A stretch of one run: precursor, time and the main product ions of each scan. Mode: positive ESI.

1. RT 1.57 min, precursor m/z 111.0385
87.0034 <27>, 88.0225 <79>, 91.0263 <36>, 96.1336 <7>, 97.0264 <29>, 99.0132 <100>, 102.0378 <32>, 108.0167 <42>

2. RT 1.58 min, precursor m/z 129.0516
108.9609 <30>, 110.0218 <49>, 111.9745 <36>, 115.9999 <40>, 129.0508 <100>

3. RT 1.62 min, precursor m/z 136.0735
117.9615 <27>, 136.0705 <100>

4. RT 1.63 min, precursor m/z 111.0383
79.0182 <57>, 87.0034 <42>, 88.0222 <60>, 96.0062 <62>, 97.0284 <65>, 99.0125 <100>, 108.0147 <68>

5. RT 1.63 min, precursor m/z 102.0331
79.0147 <17>, 84.9574 <73>, 86.0566 <61>, 88.0243 <74>, 88.0673 <29>, 97.0242 <90>, 100.0316 <100>

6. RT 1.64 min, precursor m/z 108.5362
82.9935 <45>, 87.0028 <100>, 97.0303 <34>, 98.0119 <22>, 100.0217 <17>

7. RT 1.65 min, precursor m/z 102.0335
84.8657 <66>, 84.9573 <60>, 88.0213 <100>

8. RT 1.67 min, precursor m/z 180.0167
99.9699 <88>, 113.9641 <68>, 114.9680 <88>, 117.8506 <9>, 128.9694 <88>, 139.9677 <88>, 139.9960 <78>, 143.9957 <100>, 162.9969 <74>, 163.0350 <34>, 164.0341 <79>

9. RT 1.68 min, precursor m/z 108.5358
87.0041 <22>, 89.5077 <24>, 97.5813 <11>, 98.5116 <100>, 98.6545 <15>

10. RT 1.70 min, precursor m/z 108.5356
86.0050 <41>, 87.0034 <48>, 88.0244 <50>, 89.9616 <34>, 90.9485 <29>, 95.9699 <26>, 96.0082 <100>, 97.9076 <11>, 107.0190 <60>

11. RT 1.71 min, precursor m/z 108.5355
87.0053 <100>, 90.9467 <54>, 96.0089 <90>

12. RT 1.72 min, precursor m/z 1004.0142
472.8288 <20>, 557.8134 <26>, 664.3918 <24>, 756.0724 <21>, 802.8267 <14>, 826.8755 <13>, 830.8074 <23>, 849.6850 <16>, 858.4052 <17>, 873.4392 <12>, 879.8726 <18>, 923.0290 <12>, 927.8852 <21>, 933.4829 <14>, 943.9910 <100>, 944.9846 <32>, 946.0001 <21>, 946.7524 <19>

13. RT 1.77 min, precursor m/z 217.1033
115.9807 <36>, 151.0324 <38>, 162.0062 <30>, 173.0822 <36>, 173.1110 <15>, 177.9757 <49>, 178.0102 <25>, 179.9917 <70>, 188.1227 <45>, 198.9657 <9>, 199.9315 <41>, 217.1022 <100>

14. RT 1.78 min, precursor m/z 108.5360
78.0018 <55>, 87.0022 <100>, 90.9486 <43>, 91.0586 <43>, 96.0069 <28>, 98.8541 <18>

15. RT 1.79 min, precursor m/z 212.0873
84.9592 <38>, 130.0852 <100>, 130.1053 <27>, 132.0216 <12>, 136.9224 <23>, 137.0923 <37>, 188.0436 <30>, 190.9690 <21>, 193.1565 <29>, 195.1231 <35>, 203.0892 <42>, 212.0851 <52>

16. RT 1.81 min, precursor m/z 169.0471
92.0554 <73>, 93.0345 <61>, 121.0358 <89>, 132.9483 <70>, 139.0498 <81>, 149.9642 <53>, 150.9650 <73>, 150.9909 <100>, 159.0117 <81>

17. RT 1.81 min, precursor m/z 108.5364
86.0069 <85>, 87.0016 <100>, 90.9463 <40>, 98.0119 <65>, 99.0083 <24>

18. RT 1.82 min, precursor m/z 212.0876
84.9592 <92>, 111.1172 <45>, 127.0353 <65>, 127.9736 <68>, 130.0877 <56>, 142.1590 <69>, 143.9964 <61>, 149.0575 <48>, 162.0037 <100>, 172.9541 <43>, 175.0704 <60>, 185.0218 <54>, 190.9499 <50>, 193.1179 <75>, 195.1233 <75>, 195.9933 <75>, 196.1214 <64>, 212.0887 <94>

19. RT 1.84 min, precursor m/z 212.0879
111.0774 <22>, 113.0599 <8>, 130.0851 <34>, 131.0800 <13>, 149.9448 <16>, 151.9329 <6>, 158.9215 <20>, 162.9261 <17>, 164.0445 <25>, 176.9218 <14>, 192.9550 <14>, 192.9826 <15>, 194.0113 <19>, 195.0872 <15>, 195.1178 <15>, 212.0887 <100>

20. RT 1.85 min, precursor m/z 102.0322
79.0165 <15>, 84.9601 <27>, 88.0207 <40>, 89.0214 <36>, 97.0269 <100>

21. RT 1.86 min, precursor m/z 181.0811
96.9697 <33>, 97.9656 <33>, 99.9362 <29>, 112.9542 <29>, 113.9600 <46>, 138.9865 <32>, 141.9572 <100>, 141.9789 <35>, 143.9989 <37>, 149.9861 <37>, 157.0300 <42>, 157.9730 <35>, 158.9741 <41>, 159.9691 <74>, 163.0352 <29>, 163.0631 <40>, 177.9843 <35>, 181.0815 <38>

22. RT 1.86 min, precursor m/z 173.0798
84.9592 <28>, 101.0602 <37>, 109.1021 <35>, 111.0397 <35>, 132.0034 <23>, 132.9323 <8>, 150.0080 <28>, 150.0300 <57>, 155.1053 <100>, 173.0788 <81>

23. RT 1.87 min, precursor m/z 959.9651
249.1550 <24>, 258.0985 <24>, 289.0128 <34>, 306.0709 <21>, 466.9940 <31>, 523.0510 <19>, 622.0118 <27>, 648.1718 <19>, 678.9775 <26>, 751.0084 <31>, 751.2971 <19>, 792.3618 <26>, 817.2033 <36>, 826.9843 <21>, 858.0676 <24>, 888.7994 <23>, 908.9623 <19>, 959.9597 <100>

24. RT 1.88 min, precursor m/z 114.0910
94.0458 <13>, 114.0898 <100>

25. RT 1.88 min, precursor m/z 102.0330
79.0200 <94>, 79.1048 <19>, 88.0207 <70>, 97.0274 <86>, 99.0004 <100>

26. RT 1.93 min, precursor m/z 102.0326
79.0182 <100>, 81.0027 <60>

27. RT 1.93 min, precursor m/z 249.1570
129.0983 <51>, 161.0638 <76>, 179.0036 <72>, 188.9717 <73>, 202.9449 <25>, 207.9856 <61>, 211.9811 <84>, 229.2152 <69>, 249.1586 <100>

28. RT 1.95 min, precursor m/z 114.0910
97.0088 <25>, 114.0903 <100>

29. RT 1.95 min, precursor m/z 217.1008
121.0685 <34>, 144.0803 <100>, 145.0811 <38>, 155.0656 <27>, 158.0754 <21>, 170.0980 <30>, 171.0950 <25>, 173.0743 <28>, 176.9332 <74>, 183.0960 <28>, 189.1109 <29>, 191.0020 <25>, 197.1583 <42>, 199.1648 <20>, 201.1166 <28>, 201.1786 <20>, 210.9634 <34>, 217.1004 <48>

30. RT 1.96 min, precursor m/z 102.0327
88.0233 <100>, 90.0465 <60>, 94.0072 <49>, 97.0107 <50>

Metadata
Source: Homo sapiens
Mass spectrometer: maXis
Study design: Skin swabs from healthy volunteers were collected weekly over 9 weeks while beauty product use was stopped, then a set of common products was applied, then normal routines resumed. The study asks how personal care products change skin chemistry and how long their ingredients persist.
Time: week 0
Material: skin swab, Foot
Clinical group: healthy
Treatment: personal products before study
Method: C18 positive ESI, maXis Q-TOF
Project: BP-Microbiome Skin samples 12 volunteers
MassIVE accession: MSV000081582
